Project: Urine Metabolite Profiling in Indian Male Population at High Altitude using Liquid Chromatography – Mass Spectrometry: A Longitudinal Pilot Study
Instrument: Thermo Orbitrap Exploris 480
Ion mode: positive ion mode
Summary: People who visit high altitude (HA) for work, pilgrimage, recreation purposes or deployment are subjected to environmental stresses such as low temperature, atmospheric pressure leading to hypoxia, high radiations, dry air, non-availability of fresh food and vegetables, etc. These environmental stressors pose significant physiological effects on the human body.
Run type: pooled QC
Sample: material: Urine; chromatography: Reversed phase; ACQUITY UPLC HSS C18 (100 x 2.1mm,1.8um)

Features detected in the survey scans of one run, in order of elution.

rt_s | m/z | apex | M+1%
133 | 709.1168 | 2.5e6 | 37
134 | 574.2242 | 2.1e7 | 26
134 | 121.0720 | 1.5e7 | -
134 | 271.2016 | 8.0e6 | 12
134 | 152.0746 | 2.7e6 | -
135 | 110.0600 | 1.5e7 | 6
135 | 494.1519 | 3.2e6 | -
135 | 302.2074 | 3.0e6 | -
135 | 575.1943 | 2.7e6 | -
135 | 837.2414 | 2.5e6 | 36
136 | 183.0512 | 1.2e7 | -
136 | 510.1467 | 1.2e7 | 19
136 | 254.1499 | 8.8e6 | 15
136 | 315.1650 | 6.4e6 | 20
136 | 337.1469 | 3.7e6 | -
137 | 146.0634 | 3.3e6 | -
138 | 121.0720 | 1.4e7 | -
138 | 245.0954 | 6.0e6 | 14
138 | 410.1670 | 4.9e6 | 20
138 | 673.1499 | 3.0e6 | -
139 | 199.1077 | 8.9e6 | 10
139 | 624.2032 | 8.4e6 | 38
139 | 572.2449 | 1.7e7 | 27
139 | 510.2084 | 5.4e6 | 33
140 | 209.0920 | 8.6e6 | -
140 | 124.0757 | 6.6e6 | -
140 | 180.0655 | 6.4e6 | -
140 | 223.1052 | 5.7e6 | -
140 | 201.1234 | 4.0e6 | -
141 | 166.0723 | 1.4e7 | 4
141 | 198.1601 | 6.9e6 | -
141 | 298.1150 | 4.8e6 | 10
141 | 581.2564 | 4.7e6 | 23
141 | 123.0916 | 4.6e6 | -
141 | 190.1438 | 4.3e6 | -
141 | 293.1132 | 4.1e6 | 16
141 | 100.0757 | 3.9e6 | -
142 | 536.1875 | 1.4e7 | 29
142 | 121.0720 | 1.3e7 | -
142 | 297.1081 | 1.3e7 | -
